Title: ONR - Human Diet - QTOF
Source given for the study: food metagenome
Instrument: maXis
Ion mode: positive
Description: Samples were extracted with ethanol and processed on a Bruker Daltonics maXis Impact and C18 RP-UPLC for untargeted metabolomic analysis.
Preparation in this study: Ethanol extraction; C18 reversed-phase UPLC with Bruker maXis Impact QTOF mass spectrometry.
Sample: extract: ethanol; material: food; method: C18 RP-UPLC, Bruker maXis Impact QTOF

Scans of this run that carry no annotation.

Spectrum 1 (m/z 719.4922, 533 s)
++++ [>60%] at m/z 184.073,719.493.
+ [<5%] at m/z 185.075,282.277,341.304,575.439,575.503,576.514,716.465,716.957.

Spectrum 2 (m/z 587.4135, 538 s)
++++ [>60%] at m/z 587.413.
++ [5-25%] at m/z 556.527.
+ [<5%] at m/z 80.947,109.101,301.213,336.307,558.015.

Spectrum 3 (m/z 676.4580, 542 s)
++++ [>60%] at m/z 535.435.
+++ [25-60%] at m/z 536.438.
++ [5-25%] at m/z 111.117,149.133,184.072,575.500.
+ [<5%] at m/z 95.087,109.102,267.268,576.510.

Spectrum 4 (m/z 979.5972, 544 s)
++++ [>60%] at m/z 979.596.
+ [<5%] at m/z 184.072,306.279,575.504,617.506,683.361,684.372,699.354,976.576,977.580.

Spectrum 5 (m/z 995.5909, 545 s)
++++ [>60%] at m/z 995.592.
+++ [25-60%] at m/z 907.501,977.584.
++ [5-25%] at m/z 347.094,742.371,879.507,908.507,909.515,978.588,993.565.

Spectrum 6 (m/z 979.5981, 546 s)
++++ [>60%] at m/z 979.598.
+ [<5%] at m/z 184.070,306.277,395.271,575.496,683.361,684.374,699.352,976.571,977.570.

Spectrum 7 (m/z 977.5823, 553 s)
++++ [>60%] at m/z 977.582.
++ [5-25%] at m/z 575.505.
+ [<5%] at m/z 184.072,246.038,306.281,619.307,683.364,684.368.

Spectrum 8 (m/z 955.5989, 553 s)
++++ [>60%] at m/z 613.481.
+++ [25-60%] at m/z 277.215,337.273,351.252,614.484.
++ [5-25%] at m/z 135.118,179.141,338.276,352.259,615.491.

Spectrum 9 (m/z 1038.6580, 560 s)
++++ [>60%] at m/z 534.487.
+++ [25-60%] at m/z 262.251,516.479,535.491.
++ [5-25%] at m/z 263.255,280.265,504.479,517.481,536.499,696.536.

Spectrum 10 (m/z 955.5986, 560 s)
++++ [>60%] at m/z 277.214,613.484.
+++ [25-60%] at m/z 337.276,351.252,614.484.
++ [5-25%] at m/z 184.070,278.218,338.276,615.487,955.600.

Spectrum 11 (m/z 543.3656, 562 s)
++++ [>60%] at m/z 543.364.
+++ [25-60%] at m/z 311.292,540.535.
++ [5-25%] at m/z 256.263,283.262,284.294,312.297,541.536.
+ [<5%] at m/z 257.266,337.272.

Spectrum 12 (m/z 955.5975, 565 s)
++++ [>60%] at m/z 955.595.
++ [5-25%] at m/z 184.074,277.216,337.272,351.256,575.502,613.476,614.489,699.351,953.589.

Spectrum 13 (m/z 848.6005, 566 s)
++++ [>60%] at m/z 184.073.
++ [5-25%] at m/z 185.079,848.601.
+ [<5%] at m/z 186.077,341.306,660.598,845.583.

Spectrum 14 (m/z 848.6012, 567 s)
++++ [>60%] at m/z 184.072.
++ [5-25%] at m/z 185.077,848.600.
+ [<5%] at m/z 660.602.

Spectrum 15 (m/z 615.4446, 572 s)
++++ [>60%] at m/z 615.444.
+ [<5%] at m/z 95.085,337.235,489.357,517.381,518.394,595.427,612.411,613.343,613.443.

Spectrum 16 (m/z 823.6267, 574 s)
++++ [>60%] at m/z 423.308.
+++ [25-60%] at m/z 184.073,424.311.
+ [<5%] at m/z 185.076,425.318.

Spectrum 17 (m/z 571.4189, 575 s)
++++ [>60%] at m/z 571.417.
++ [5-25%] at m/z 284.292,311.295,312.326,568.567,569.565.
+ [<5%] at m/z 102.091,123.041,181.083,277.217.

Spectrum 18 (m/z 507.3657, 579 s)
++++ [>60%] at m/z 507.365.
++ [5-25%] at m/z 184.075,195.099,229.146,256.262,283.262,313.275.

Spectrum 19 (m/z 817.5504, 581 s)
++++ [>60%] at m/z 184.073.
+++ [25-60%] at m/z 817.544.
++ [5-25%] at m/z 185.076.
+ [<5%] at m/z 521.309,537.306.

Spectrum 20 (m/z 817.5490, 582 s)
++++ [>60%] at m/z 184.073.
+++ [25-60%] at m/z 817.545.
++ [5-25%] at m/z 185.076.
+ [<5%] at m/z 521.310,537.305.

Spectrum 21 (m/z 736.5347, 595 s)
++++ [>60%] at m/z 736.534.
++ [5-25%] at m/z 554.514.
+ [<5%] at m/z 184.073,264.268,282.280,300.289,555.520,572.524,573.527,575.502.

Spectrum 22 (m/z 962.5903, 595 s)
++++ [>60%] at m/z 962.590.
++ [5-25%] at m/z 681.346,683.361.
+ [<5%] at m/z 682.351,684.366,736.533,799.537.

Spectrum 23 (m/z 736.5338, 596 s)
++++ [>60%] at m/z 736.534.
+ [<5%] at m/z 184.072,264.269,282.279,300.287,554.515,555.516,572.526,575.502,592.502.

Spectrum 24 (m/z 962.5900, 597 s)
++++ [>60%] at m/z 962.588.
++ [5-25%] at m/z 681.343,736.531,737.538.
+ [<5%] at m/z 305.987,682.355,683.357,738.548,799.534,901.729.

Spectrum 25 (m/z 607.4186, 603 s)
++++ [>60%] at m/z 477.283.
+++ [25-60%] at m/z 184.073,209.077,293.172,365.191,478.284.
++ [5-25%] at m/z 207.100,265.135,271.189,607.418.

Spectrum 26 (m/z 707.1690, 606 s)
++++ [>60%] at m/z 707.168.
++ [5-25%] at m/z 184.073,357.066.
+ [<5%] at m/z 223.063,343.013,355.070,356.071,358.068,571.471,705.525.

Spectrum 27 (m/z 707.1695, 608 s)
++++ [>60%] at m/z 707.168.
++ [5-25%] at m/z 184.073,223.067,355.067,357.069,705.454,705.495.
+ [<5%] at m/z 361.024,571.479,704.502.

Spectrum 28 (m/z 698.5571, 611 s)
++++ [>60%] at m/z 184.072.
+++ [25-60%] at m/z 262.252.
++ [5-25%] at m/z 263.257,280.265,518.492,559.475,597.486,599.504,600.498,680.546.

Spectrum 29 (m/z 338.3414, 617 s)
++++ [>60%] at m/z 95.085,97.065,100.074,149.132,338.341.
+++ [25-60%] at m/z 83.086,93.070,97.101,135.117,184.072.

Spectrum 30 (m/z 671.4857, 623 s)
++++ [>60%] at m/z 184.073.
+++ [25-60%] at m/z 671.486.
++ [5-25%] at m/z 335.179,335.222,391.246,542.391,575.504,583.393,654.486,669.464.

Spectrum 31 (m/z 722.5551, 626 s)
++++ [>60%] at m/z 722.555.
++ [5-25%] at m/z 184.073.
+ [<5%] at m/z 538.523,539.522,540.530,557.531,621.485,685.430,719.474,719.511.

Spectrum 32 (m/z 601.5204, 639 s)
++++ [>60%] at m/z 601.523.
++ [5-25%] at m/z 81.070,95.085,109.102,123.116,135.115,221.115,263.236,327.259,599.486.

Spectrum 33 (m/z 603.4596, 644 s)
++++ [>60%] at m/z 603.459.
+++ [25-60%] at m/z 291.192,601.534.
++ [5-25%] at m/z 193.080,319.228,347.218,600.547.
+ [<5%] at m/z 582.536,601.415.

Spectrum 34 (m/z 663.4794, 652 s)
++++ [>60%] at m/z 533.345,663.482.
+++ [25-60%] at m/z 534.350,561.377.
++ [5-25%] at m/z 209.080,281.102,495.265,521.381,551.330,589.406.

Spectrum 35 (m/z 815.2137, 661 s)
++++ [>60%] at m/z 355.069.
+++ [25-60%] at m/z 184.072,221.083,239.096,281.050,299.061,356.070.
++ [5-25%] at m/z 149.044,285.010,415.036.

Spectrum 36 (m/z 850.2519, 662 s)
++++ [>60%] at m/z 355.070.
+++ [25-60%] at m/z 299.063,341.018,356.070,371.099.
++ [5-25%] at m/z 223.063,281.050,357.071,359.029,429.088.

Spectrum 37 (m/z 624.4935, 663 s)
++++ [>60%] at m/z 622.029.
++ [5-25%] at m/z 540.006.
+ [<5%] at m/z 393.970,455.989,475.993,477.988,558.017.

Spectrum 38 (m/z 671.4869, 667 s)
++++ [>60%] at m/z 671.485.
++ [5-25%] at m/z 263.162,273.188,292.196,319.225,355.285,389.231,583.430,669.329.
+ [<5%] at m/z 443.276.

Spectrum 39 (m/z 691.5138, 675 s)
++++ [>60%] at m/z 561.379,691.510.
+++ [25-60%] at m/z 209.079,281.099,377.267,449.287,617.441.
++ [5-25%] at m/z 293.171,562.384,673.500.

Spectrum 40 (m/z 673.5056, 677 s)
++++ [>60%] at m/z 673.503.
+++ [25-60%] at m/z 273.187.
++ [5-25%] at m/z 274.192,293.209,319.223,383.315,417.260,445.298,585.446,671.485.

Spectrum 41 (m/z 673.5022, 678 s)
++++ [>60%] at m/z 673.501.
++ [5-25%] at m/z 319.223,355.284,445.290,585.452,671.474.
+ [<5%] at m/z 273.189,320.227,557.411,586.442.

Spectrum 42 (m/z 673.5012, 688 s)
++++ [>60%] at m/z 673.502.
++ [5-25%] at m/z 291.194,319.225,585.446.
+ [<5%] at m/z 263.160,321.240,355.283,417.260,445.295,587.462.

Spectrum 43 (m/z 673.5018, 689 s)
++++ [>60%] at m/z 673.501.
++ [5-25%] at m/z 291.192,319.225,445.295,585.449.
+ [<5%] at m/z 320.230,355.284,417.263,446.297,586.452.

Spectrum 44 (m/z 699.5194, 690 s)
++++ [>60%] at m/z 699.517.
++ [5-25%] at m/z 291.194,319.228,417.257,561.458.
+ [<5%] at m/z 409.330,419.280,613.481,697.493,697.636.

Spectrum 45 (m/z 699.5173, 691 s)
++++ [>60%] at m/z 699.516.
++ [5-25%] at m/z 291.196,317.211,319.225,611.461.
+ [<5%] at m/z 445.293,561.472,599.502,696.491,697.494.

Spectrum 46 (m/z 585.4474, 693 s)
++++ [>60%] at m/z 585.448.
++ [5-25%] at m/z 529.390.
+ [<5%] at m/z 179.067,530.388,554.505,583.276,583.478.

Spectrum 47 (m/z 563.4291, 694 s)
++++ [>60%] at m/z 209.116.
+++ [25-60%] at m/z 237.110,561.399,563.430.
++ [5-25%] at m/z 210.120,282.280,293.172,299.224,310.310,369.303.

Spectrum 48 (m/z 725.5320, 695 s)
++++ [>60%] at m/z 725.535.
++ [5-25%] at m/z 317.204,319.226,445.283,637.476,638.472,639.498,685.438,686.438,723.523.

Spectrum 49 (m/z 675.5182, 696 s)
++++ [>60%] at m/z 675.520.
+++ [25-60%] at m/z 673.503.
++ [5-25%] at m/z 263.162,264.165,291.192,293.212,319.222,321.238,383.319,559.435.

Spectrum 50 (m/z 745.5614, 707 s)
++++ [>60%] at m/z 577.444,615.422.
+++ [25-60%] at m/z 578.447,616.428,745.559.
++ [5-25%] at m/z 431.316,461.359,657.470,658.469,727.551.

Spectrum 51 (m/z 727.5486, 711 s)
++++ [>60%] at m/z 685.437.
+++ [25-60%] at m/z 686.439.
++ [5-25%] at m/z 687.442,727.549.
+ [<5%] at m/z 688.446.

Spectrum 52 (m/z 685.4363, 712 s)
++++ [>60%] at m/z 685.437.

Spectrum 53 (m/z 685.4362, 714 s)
++++ [>60%] at m/z 685.436.

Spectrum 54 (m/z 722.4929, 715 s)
++++ [>60%] at m/z 685.437.
+++ [25-60%] at m/z 686.440.
++ [5-25%] at m/z 495.267,551.329,607.391,663.452.
+ [<5%] at m/z 496.273,552.335,608.395,664.458.

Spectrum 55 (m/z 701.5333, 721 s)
++++ [>60%] at m/z 701.534.
++ [5-25%] at m/z 319.225,445.296,613.487.
+ [<5%] at m/z 320.226,321.241,383.315,563.469,614.490,615.496.

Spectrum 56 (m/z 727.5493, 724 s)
++++ [>60%] at m/z 727.550.
+++ [25-60%] at m/z 685.436.
++ [5-25%] at m/z 319.226,445.294,589.480,639.494,686.441,687.441.
+ [<5%] at m/z 321.234,409.341.

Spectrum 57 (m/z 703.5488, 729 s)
++++ [>60%] at m/z 703.548.
++ [5-25%] at m/z 321.241,447.308,475.335,587.467,701.533.
+ [<5%] at m/z 291.192,293.209,319.230,701.369.

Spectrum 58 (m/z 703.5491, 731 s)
++++ [>60%] at m/z 703.549.
++ [5-25%] at m/z 293.206,321.240,587.466,701.537.
+ [<5%] at m/z 111.117,411.343,447.312,475.341,641.518.

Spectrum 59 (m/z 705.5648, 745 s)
++++ [>60%] at m/z 703.550,705.564.
++ [5-25%] at m/z 321.240,383.314,449.330,615.503.
+ [<5%] at m/z 322.250,323.276,411.342,617.523.

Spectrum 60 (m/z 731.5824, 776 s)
++++ [>60%] at m/z 731.580.
++ [5-25%] at m/z 293.209,321.246,439.382,447.310,615.485,687.438,729.560.

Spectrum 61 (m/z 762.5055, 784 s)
++++ [>60%] at m/z 621.487,719.463,762.507.
+++ [25-60%] at m/z 120.965,164.008,599.501,622.490,623.503,720.468.
++ [5-25%] at m/z 759.608.

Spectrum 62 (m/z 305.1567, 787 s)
++++ [>60%] at m/z 305.156.
++ [5-25%] at m/z 167.993,303.140,303.312.

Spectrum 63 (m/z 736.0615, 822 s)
++++ [>60%] at m/z 644.010.
+++ [25-60%] at m/z 622.032.
++ [5-25%] at m/z 131.002,149.012,254.041,377.015,645.010.

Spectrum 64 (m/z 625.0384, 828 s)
++++ [>60%] at m/z 622.029.
++ [5-25%] at m/z 540.006,623.032.
+ [<5%] at m/z 393.971,455.987,475.995,477.989,558.017.

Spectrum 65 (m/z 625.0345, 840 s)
++++ [>60%] at m/z 622.029.
++ [5-25%] at m/z 540.006,623.032.
+ [<5%] at m/z 393.971,455.988,475.993,477.989,558.016.
